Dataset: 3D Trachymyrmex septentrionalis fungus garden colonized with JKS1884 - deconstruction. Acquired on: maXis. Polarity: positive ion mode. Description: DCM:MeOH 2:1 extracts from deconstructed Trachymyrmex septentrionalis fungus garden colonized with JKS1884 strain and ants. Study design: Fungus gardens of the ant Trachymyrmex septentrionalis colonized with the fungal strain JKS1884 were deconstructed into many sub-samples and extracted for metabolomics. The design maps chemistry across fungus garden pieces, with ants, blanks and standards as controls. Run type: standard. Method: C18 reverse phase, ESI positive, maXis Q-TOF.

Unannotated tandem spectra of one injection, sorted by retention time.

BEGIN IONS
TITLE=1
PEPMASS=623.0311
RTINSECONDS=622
204.974 79
287.950 79
289.936 86
290.006 66
290.931 109
291.938 69
300.324 186
331.958 93
351.960 188
373.964 80
393.968 248
413.976 198
415.968 207
455.987 182
457.976 122
475.990 273
477.986 442
540.005 999
541.006 98
558.011 297
620.703 992
623.031 687
END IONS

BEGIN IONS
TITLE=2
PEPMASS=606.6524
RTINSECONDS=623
168.005 51
184.977 48
267.260 42
268.262 58
282.318 48
283.325 46
296.328 55
298.306 48
299.316 41
310.323 42
323.329 45
328.361 66
329.365 64
340.400 88
349.129 42
352.396 77
520.597 58
603.466 41
604.404 65
604.633 67
606.655 999
END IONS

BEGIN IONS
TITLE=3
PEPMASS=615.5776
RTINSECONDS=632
305.262 59
559.508 55
613.310 61
615.578 999
END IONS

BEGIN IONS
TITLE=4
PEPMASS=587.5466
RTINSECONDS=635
195.102 67
237.078 50
252.160 53
261.137 44
267.028 45
283.130 48
283.256 43
291.216 44
295.164 54
311.293 59
519.260 51
558.009 54
584.626 43
585.503 44
585.537 81
587.545 999
END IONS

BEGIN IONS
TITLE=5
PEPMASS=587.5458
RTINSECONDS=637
237.073 45
284.326 52
340.396 77
352.966 34
383.003 34
471.172 35
585.523 58
587.547 999
END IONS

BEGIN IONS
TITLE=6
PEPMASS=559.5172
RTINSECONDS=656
99.045 76
222.981 74
280.247 55
311.294 69
333.157 57
459.342 48
559.520 999
END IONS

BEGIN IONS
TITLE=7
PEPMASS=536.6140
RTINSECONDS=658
182.094 54
208.217 85
281.291 99
282.278 999
282.315 196
283.280 136
284.328 99
285.813 58
298.298 53
299.276 64
299.309 86
300.322 701
301.336 165
315.207 53
384.409 80
400.993 50
401.299 54
453.781 69
515.093 65
536.612 831
END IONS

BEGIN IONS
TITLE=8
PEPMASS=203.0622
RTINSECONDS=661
106.067 57
133.073 63
133.980 162
135.970 58
144.113 56
161.087 66
162.116 95
163.033 56
164.005 58
164.090 57
187.036 50
188.039 194
188.094 84
201.137 99
203.063 999
END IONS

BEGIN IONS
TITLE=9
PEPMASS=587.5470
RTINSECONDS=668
147.002 41
284.261 53
307.967 45
416.360 42
529.456 45
547.016 44
558.011 80
587.549 999
END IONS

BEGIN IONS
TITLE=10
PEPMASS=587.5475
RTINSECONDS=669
143.041 53
265.145 69
285.162 47
353.266 47
513.262 50
585.323 52
587.548 999
END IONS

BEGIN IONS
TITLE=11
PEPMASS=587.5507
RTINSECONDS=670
104.076 46
167.006 37
183.060 40
200.948 46
217.085 33
219.036 41
283.270 41
284.325 65
329.034 33
340.402 35
423.044 52
452.941 42
483.015 34
519.012 35
519.246 32
587.546 999
END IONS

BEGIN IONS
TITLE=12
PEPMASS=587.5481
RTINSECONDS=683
177.052 7
237.106 7
315.182 7
587.549 999
END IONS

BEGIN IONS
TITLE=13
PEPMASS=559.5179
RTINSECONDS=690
188.030 54
197.077 70
207.096 55
282.271 60
325.204 76
353.267 52
403.328 56
407.126 64
460.128 55
559.516 999
END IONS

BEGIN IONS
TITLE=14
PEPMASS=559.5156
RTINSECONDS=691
163.074 57
184.880 63
261.139 56
447.193 68
473.172 55
559.518 999
END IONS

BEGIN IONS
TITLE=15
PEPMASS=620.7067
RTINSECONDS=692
204.975 52
234.993 45
272.064 44
290.929 51
291.939 44
300.320 107
329.955 44
331.956 153
349.316 43
349.961 45
353.966 55
393.963 73
413.977 78
415.969 79
455.981 145
457.985 69
475.997 89
477.987 169
540.003 261
541.000 63
558.025 137
620.709 999
END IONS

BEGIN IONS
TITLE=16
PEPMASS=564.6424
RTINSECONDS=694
256.294 9
281.289 25
282.281 180
283.124 12
283.276 33
284.297 26
299.305 22
300.316 14
309.325 40
310.310 192
311.315 28
312.309 15
312.360 20
313.359 8
327.336 30
328.358 48
329.360 15
340.382 11
356.392 10
478.260 8
562.628 15
564.643 999
END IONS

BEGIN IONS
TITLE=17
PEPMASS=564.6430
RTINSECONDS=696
156.990 8
158.962 7
256.258 10
256.299 11
281.295 30
282.278 208
283.282 35
284.276 8
284.338 13
299.302 16
309.325 23
310.310 204
311.309 28
312.329 19
312.358 14
327.338 49
328.354 47
415.016 8
561.412 11
562.398 8
562.620 13
564.643 999
END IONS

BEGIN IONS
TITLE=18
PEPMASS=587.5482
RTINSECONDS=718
151.069 41
386.138 48
523.218 44
558.010 46
585.270 41
587.547 999
END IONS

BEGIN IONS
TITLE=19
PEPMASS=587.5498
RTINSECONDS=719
171.031 40
177.050 38
280.123 45
283.259 39
320.991 55
586.038 44
587.546 999
END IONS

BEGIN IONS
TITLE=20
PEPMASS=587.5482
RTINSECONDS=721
123.045 48
137.036 64
190.972 62
195.102 57
207.072 63
304.961 54
319.154 58
327.326 62
557.996 47
585.061 54
587.551 999
END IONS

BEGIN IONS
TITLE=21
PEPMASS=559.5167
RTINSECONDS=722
117.998 65
167.078 51
184.978 66
204.064 59
233.070 56
264.133 52
305.145 50
312.916 50
319.189 58
336.115 46
361.155 51
369.125 57
490.979 60
557.395 75
559.517 999
END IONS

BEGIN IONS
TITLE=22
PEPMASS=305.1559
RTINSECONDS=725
151.079 37
212.235 38
220.065 42
221.153 42
288.192 35
303.132 40
303.180 40
305.156 999
END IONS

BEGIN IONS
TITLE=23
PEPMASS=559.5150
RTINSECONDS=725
178.006 48
181.099 61
184.883 48
184.988 47
204.034 46
205.045 70
210.044 51
222.966 46
252.963 47
276.101 47
304.068 46
311.053 56
330.835 69
335.866 46
341.133 64
369.210 58
402.798 53
423.230 56
452.202 51
540.256 63
559.517 999
END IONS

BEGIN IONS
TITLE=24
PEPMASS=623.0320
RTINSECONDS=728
248.978 50
269.936 40
287.950 54
289.945 60
290.927 50
331.954 121
351.955 78
373.960 66
393.970 216
395.963 45
413.975 123
415.971 146
455.985 199
457.982 66
475.996 151
477.990 408
478.994 62
540.005 999
541.010 114
558.016 279
620.706 326
623.032 874
END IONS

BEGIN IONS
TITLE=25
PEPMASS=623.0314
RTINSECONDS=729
287.949 47
289.945 60
290.925 52
331.954 136
351.959 88
353.956 52
391.971 56
393.970 165
395.964 52
413.976 127
415.972 152
455.987 220
457.982 106
475.990 195
477.990 391
478.985 50
540.006 999
541.007 93
558.017 339
559.029 57
620.706 232
623.033 940
END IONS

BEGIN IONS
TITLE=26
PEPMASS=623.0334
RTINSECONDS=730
269.938 60
287.949 59
289.940 57
291.938 51
292.921 49
329.957 69
331.953 108
351.959 63
353.954 68
393.970 221
395.961 56
413.976 152
415.970 125
455.984 230
475.994 258
477.989 363
478.982 52
540.006 900
541.006 117
558.014 306
620.711 138
623.031 999
END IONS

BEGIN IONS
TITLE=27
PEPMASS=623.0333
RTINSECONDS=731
274.936 52
289.945 55
290.931 47
331.955 114
333.948 45
351.959 84
352.945 47
353.959 52
354.943 45
393.971 234
395.967 69
413.977 132
415.971 116
455.989 168
475.994 223
477.991 404
540.007 999
541.012 134
558.019 281
559.022 60
620.707 107
623.033 926
END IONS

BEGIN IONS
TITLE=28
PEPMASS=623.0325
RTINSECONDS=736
206.970 44
226.951 79
245.938 54
287.953 49
289.942 63
331.954 105
333.948 56
351.957 97
393.971 279
395.968 77
413.979 124
415.970 107
455.989 182
457.978 61
475.992 211
477.988 325
478.987 80
540.005 999
541.008 129
558.016 336
620.705 57
623.032 959
END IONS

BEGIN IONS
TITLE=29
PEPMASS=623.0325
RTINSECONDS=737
269.938 50
287.949 43
289.943 74
290.926 50
291.936 48
309.950 49
311.944 54
331.954 116
351.957 70
353.956 49
393.968 211
413.977 142
415.973 162
455.987 194
457.979 76
475.993 240
477.988 358
478.985 50
540.005 999
541.010 135
558.018 346
623.032 920
END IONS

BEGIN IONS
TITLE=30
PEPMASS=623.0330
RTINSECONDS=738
125.993 37
287.945 45
289.940 63
291.939 37
329.955 45
331.951 109
333.950 40
351.958 68
352.947 37
353.957 51
393.971 232
413.975 163
415.970 109
455.987 202
457.981 55
475.991 238
477.989 371
478.987 56
540.006 999
541.010 118
558.017 277
623.031 889
END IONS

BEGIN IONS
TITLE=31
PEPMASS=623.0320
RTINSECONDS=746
269.937 44
289.943 67
290.930 50
291.939 52
311.947 41
331.953 128
351.959 93
353.956 49
393.970 242
395.966 41
413.977 151
415.973 157
455.987 187
457.983 66
475.994 231
477.989 380
478.986 41
540.006 999
541.008 122
558.017 301
559.021 49
623.033 990
END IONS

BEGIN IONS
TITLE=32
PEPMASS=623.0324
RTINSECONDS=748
269.934 48
287.948 46
289.943 75
290.927 42
291.938 46
331.953 121
351.959 92
353.956 48
393.970 234
395.966 49
413.976 143
415.972 151
455.987 198
457.982 68
475.993 267
477.988 353
478.989 56
540.006 999
541.008 110
558.017 355
559.019 44
623.032 896
END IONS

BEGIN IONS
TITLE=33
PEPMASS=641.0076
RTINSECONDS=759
138.990 100
146.956 50
244.910 47
250.942 108
265.248 58
284.939 83
338.847 54
419.754 55
426.303 54
493.109 54
495.006 57
501.203 55
521.955 55
540.001 73
582.019 154
588.798 51
596.370 72
602.024 999
603.033 137
622.035 124
635.959 50
641.015 185
END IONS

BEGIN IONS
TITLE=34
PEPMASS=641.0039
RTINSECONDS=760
232.924 58
263.904 59
266.905 97
297.901 64
366.914 64
394.973 64
410.879 55
432.964 65
440.753 64
448.716 55
516.775 56
526.791 55
539.998 301
582.011 78
602.023 999
603.029 153
605.047 93
620.756 58
622.032 244
626.685 60
638.010 79
640.999 208
END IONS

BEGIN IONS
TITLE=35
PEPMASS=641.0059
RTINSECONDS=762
250.930 54
250.949 53
290.949 33
304.973 33
393.971 34
410.761 43
455.991 50
457.315 35
475.403 33
485.892 35
517.998 51
521.990 48
532.920 33
540.026 53
562.014 38
582.009 75
602.023 999
603.026 51
603.091 32
621.971 42
622.039 102
640.998 88
END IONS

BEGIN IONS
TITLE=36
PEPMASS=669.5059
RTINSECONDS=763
215.098 53
315.849 45
317.014 46
331.948 71
348.953 44
496.260 47
540.003 286
541.667 53
548.573 51
564.827 59
602.017 260
603.027 79
609.468 54
621.968 86
622.027 999
623.028 276
624.036 174
638.570 57
639.476 49
640.997 97
649.487 119
659.964 56
END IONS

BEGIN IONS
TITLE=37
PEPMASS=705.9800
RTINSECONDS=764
245.048 64
265.916 118
266.900 66
270.989 68
322.896 79
393.976 59
415.974 67
452.865 69
460.845 73
472.316 66
577.307 64
582.002 75
583.652 66
602.025 489
603.055 68
622.032 260
644.012 999
645.010 307
675.989 60
685.899 64
685.967 147
705.981 615
END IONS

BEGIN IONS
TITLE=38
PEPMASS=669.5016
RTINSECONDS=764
214.924 52
256.914 45
284.918 67
300.942 42
325.026 42
329.391 46
385.781 43
460.148 47
469.715 67
477.988 42
540.007 205
582.030 49
602.023 593
603.020 139
622.031 999
623.027 254
641.021 88
648.987 106
649.484 50
649.997 43
650.020 48
659.001 50
END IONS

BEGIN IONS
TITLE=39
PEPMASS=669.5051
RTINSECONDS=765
361.839 38
361.972 38
373.966 39
395.969 36
465.126 42
477.983 42
490.405 40
519.997 61
540.006 286
558.042 38
564.340 40
582.007 40
602.016 611
603.022 75
605.328 53
622.028 999
622.978 65
623.030 213
624.046 48
638.988 47
641.008 86
641.974 36
END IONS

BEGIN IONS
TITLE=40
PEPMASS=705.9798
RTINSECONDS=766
174.000 54
208.011 68
284.929 54
290.921 76
369.115 57
380.894 53
393.968 95
443.152 76
455.994 105
489.408 68
546.250 83
582.000 101
585.691 62
588.601 70
601.981 65
602.022 318
622.031 254
644.012 999
645.026 59
657.995 59
685.975 134
705.980 415
END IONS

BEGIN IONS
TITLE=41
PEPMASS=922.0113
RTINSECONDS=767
216.955 50
233.936 54
262.757 91
265.896 63
301.080 55
301.136 186
329.020 54
404.898 50
474.912 59
479.912 50
546.395 80
581.400 66
602.019 65
619.033 52
622.032 257
646.011 49
660.835 50
705.960 84
721.967 55
741.944 59
760.392 77
922.014 999
END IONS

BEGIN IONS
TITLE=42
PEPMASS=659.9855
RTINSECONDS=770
207.955 68
268.988 58
328.913 56
393.036 68
393.972 76
435.888 54
455.981 57
495.263 78
516.726 58
517.994 57
518.044 66
539.996 95
562.010 134
582.017 164
583.021 77
602.026 999
603.028 157
604.328 55
622.045 153
637.984 94
657.975 81
659.985 68
END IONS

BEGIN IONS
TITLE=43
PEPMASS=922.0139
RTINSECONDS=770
275.046 44
288.920 45
289.972 50
301.143 160
341.993 48
414.894 49
545.710 50
572.920 52
619.909 51
622.031 302
644.008 75
677.973 53
714.914 48
922.012 999
END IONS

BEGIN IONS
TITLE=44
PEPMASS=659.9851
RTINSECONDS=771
224.941 67
282.099 52
307.961 102
316.941 64
336.941 51
360.863 54
427.047 58
455.984 97
459.971 97
469.436 60
495.265 73
518.004 154
540.003 99
556.168 59
581.631 55
582.019 77
602.026 999
603.027 130
622.029 140
641.010 145
641.221 62
657.991 108
END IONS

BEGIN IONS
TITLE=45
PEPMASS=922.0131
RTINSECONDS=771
149.994 85
282.872 49
299.153 78
301.140 140
302.061 54
393.929 49
430.153 58
540.829 54
543.688 56
568.910 54
569.311 67
608.821 52
616.910 50
622.026 251
645.762 82
705.975 57
858.828 62
859.402 57
922.012 999
END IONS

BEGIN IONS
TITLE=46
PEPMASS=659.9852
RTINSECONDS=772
100.077 54
191.027 46
268.915 47
274.792 47
284.911 66
355.207 50
398.962 53
455.993 60
471.123 46
494.873 47
518.005 80
539.994 71
541.992 55
582.011 122
583.778 58
597.942 54
601.974 90
602.025 999
603.046 69
622.021 121
623.049 55
659.984 54
END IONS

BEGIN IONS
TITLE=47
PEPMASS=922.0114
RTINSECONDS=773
229.916 63
273.132 66
301.142 117
303.162 61
303.203 88
305.260 63
375.117 64
466.429 91
487.326 56
518.008 62
622.032 250
623.013 64
637.941 63
644.013 88
678.988 59
694.289 57
705.989 67
711.998 66
729.928 65
754.217 75
801.791 59
922.008 999
END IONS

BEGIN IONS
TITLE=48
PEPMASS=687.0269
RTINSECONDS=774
350.353 63
353.951 61
455.980 73
477.976 52
478.005 86
519.995 80
540.010 648
541.022 53
562.014 51
582.009 140
602.019 999
603.028 112
619.137 58
622.025 182
623.039 82
638.985 115
641.514 83
644.007 193
648.994 389
649.989 176
658.005 75
675.936 99
END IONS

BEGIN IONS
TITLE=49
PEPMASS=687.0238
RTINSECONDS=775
149.016 59
477.988 136
519.997 128
540.005 552
541.021 96
582.013 235
585.691 59
602.024 999
603.018 98
616.012 77
622.027 212
624.044 61
638.979 134
641.038 73
644.009 138
647.986 101
648.499 177
648.988 473
649.490 181
649.989 208
666.993 61
675.944 72
END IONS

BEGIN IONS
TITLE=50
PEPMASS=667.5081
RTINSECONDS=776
268.984 48
308.937 53
336.951 62
444.464 47
468.890 48
475.407 48
475.991 61
478.001 56
517.993 56
519.995 73
540.000 344
558.020 153
559.667 53
582.007 151
602.021 479
622.024 999
622.986 76
623.030 246
630.465 48
638.473 67
639.432 51
659.984 63
END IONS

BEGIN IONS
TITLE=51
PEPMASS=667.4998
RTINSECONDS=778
243.944 53
267.868 39
351.956 59
352.875 40
395.998 45
455.981 93
458.968 42
477.985 44
519.999 61
540.011 106
551.334 53
552.338 69
557.999 68
581.978 56
582.010 64
602.023 534
603.018 47
603.563 42
603.991 55
609.913 45
622.029 999
623.040 126
END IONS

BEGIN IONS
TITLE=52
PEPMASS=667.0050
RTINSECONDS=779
127.989 36
168.005 32
413.978 41
494.008 34
508.220 41
540.005 135
581.999 40
602.021 332
603.018 47
611.925 36
622.028 999
622.146 32
623.024 87
641.007 71
648.983 52
END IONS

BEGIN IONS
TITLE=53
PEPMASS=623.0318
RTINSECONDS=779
269.938 41
287.947 44
289.943 70
291.938 42
331.954 121
333.948 41
351.960 83
353.954 37
393.970 218
395.966 42
413.976 143
415.972 137
455.986 202
457.982 64
475.993 228
477.989 376
478.987 45
540.006 999
541.009 116
558.017 326
559.022 43
623.032 940
END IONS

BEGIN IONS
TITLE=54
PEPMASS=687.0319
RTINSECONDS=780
149.020 53
167.023 155
416.969 53
499.987 72
519.996 153
540.007 713
541.003 108
582.018 193
601.924 53
602.018 999
603.025 105
605.036 61
622.028 191
638.991 138
639.982 54
644.039 59
645.014 50
648.989 478
649.498 81
649.979 53
657.990 65
675.932 51
END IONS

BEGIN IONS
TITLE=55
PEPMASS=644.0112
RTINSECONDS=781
170.968 43
188.009 44
265.944 43
351.957 53
393.967 47
415.971 60
439.204 40
475.991 39
517.994 67
538.014 51
540.005 96
540.998 49
542.008 60
562.005 39
582.013 108
597.972 39
602.022 999
603.028 112
604.028 46
617.965 48
641.000 67
644.015 698
END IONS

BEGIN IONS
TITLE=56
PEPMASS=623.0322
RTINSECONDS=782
269.937 48
287.946 46
289.944 71
290.927 49
291.938 44
329.957 43
331.953 110
351.959 101
353.954 57
393.971 241
413.977 161
415.972 157
455.988 220
457.982 76
475.993 250
477.990 390
478.991 45
540.007 999
541.009 129
558.018 344
559.021 46
623.033 924
END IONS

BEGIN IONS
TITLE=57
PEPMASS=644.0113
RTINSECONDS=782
184.965 69
331.959 79
353.010 75
353.977 78
393.982 150
436.999 63
455.998 72
476.001 71
517.999 150
519.995 97
522.016 64
540.007 115
562.020 71
582.019 202
601.946 69
602.026 999
603.028 361
619.960 125
622.037 78
637.980 73
639.982 178
644.010 995
END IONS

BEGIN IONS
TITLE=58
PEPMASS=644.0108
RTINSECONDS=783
146.001 58
186.964 99
224.976 66
225.947 54
371.991 79
393.980 100
435.986 67
455.980 84
457.980 67
518.011 106
538.012 114
540.014 54
561.995 77
582.007 151
583.030 70
602.020 999
603.030 214
604.031 97
617.982 121
639.930 53
639.982 67
644.011 924
END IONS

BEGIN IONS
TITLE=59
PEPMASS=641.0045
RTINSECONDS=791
125.997 40
249.040 46
290.917 29
354.944 37
359.194 31
381.250 46
415.968 30
517.994 44
538.003 34
540.000 61
541.995 32
559.957 42
562.010 52
582.014 92
602.026 999
603.017 166
604.040 45
622.031 33
623.031 38
631.011 45
637.963 64
640.999 151
END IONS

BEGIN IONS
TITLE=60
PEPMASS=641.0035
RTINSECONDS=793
286.925 34
384.258 36
393.978 36
439.001 35
518.006 28
540.002 62
544.008 28
562.003 30
582.010 43
602.021 999
603.034 134
615.975 32
617.943 31
622.027 61
637.978 51
641.007 179
END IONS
